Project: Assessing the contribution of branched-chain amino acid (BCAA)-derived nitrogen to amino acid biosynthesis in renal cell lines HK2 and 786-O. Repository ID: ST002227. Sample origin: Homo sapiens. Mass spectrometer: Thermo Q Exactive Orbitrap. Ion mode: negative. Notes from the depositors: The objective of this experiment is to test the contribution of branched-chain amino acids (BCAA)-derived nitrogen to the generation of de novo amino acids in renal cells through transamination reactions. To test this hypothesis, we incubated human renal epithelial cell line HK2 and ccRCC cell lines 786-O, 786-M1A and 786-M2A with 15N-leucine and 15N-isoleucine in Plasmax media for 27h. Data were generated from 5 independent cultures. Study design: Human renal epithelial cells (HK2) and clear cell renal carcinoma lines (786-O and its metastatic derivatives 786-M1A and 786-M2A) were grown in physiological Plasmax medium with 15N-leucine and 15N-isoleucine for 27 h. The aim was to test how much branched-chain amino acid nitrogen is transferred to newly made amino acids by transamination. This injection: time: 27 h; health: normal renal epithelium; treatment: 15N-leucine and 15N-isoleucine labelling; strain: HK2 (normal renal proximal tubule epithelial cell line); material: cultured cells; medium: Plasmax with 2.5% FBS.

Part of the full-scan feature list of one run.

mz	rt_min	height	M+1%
92.021	8.82	8.7e4	-
174.008	8.82	7.7e4	-
506.094	8.82	6.7e4	-
118.043	8.82	6.3e4	-
422.112	8.82	5.5e4	-
126.003	8.84	3.5e5	-
158.043	8.84	2.7e5	-
114.936	8.84	2.3e5	-
294.020	8.84	9.6e4	-
116.959	8.84	6.6e4	-
369.992	8.86	5.3e5	18
293.014	8.86	2.8e5	-
351.982	8.86	1.4e5	-
290.087	8.86	1.3e5	-
383.113	8.86	1.0e5	-
79.956	8.86	6.4e4	-
428.068	8.86	6.1e4	-
512.050	8.86	5.3e4	-
89.024	8.88	4.0e5	-
294.012	8.88	2.4e5	-
287.029	8.88	1.0e5	-
140.032	8.88	5.9e4	-
308.098	8.90	4.5e5	17
327.021	8.90	9.0e4	-
392.993	8.90	6.0e4	-
196.028	8.90	5.5e4	-
124.002	8.92	5.2e5	-
364.091	8.92	1.4e5	-
334.080	8.92	1.1e5	-
328.124	8.92	9.8e4	-
118.065	8.92	9.8e4	-
219.163	8.92	9.6e4	-
412.043	8.92	8.8e4	-
518.006	8.92	5.5e4	-
247.981	8.94	9.1e4	-
114.901	8.94	6.4e4	-
559.039	8.94	6.1e4	-
138.019	8.96	7.1e5	-
105.936	8.96	4.3e5	-
124.020	8.96	2.2e5	-
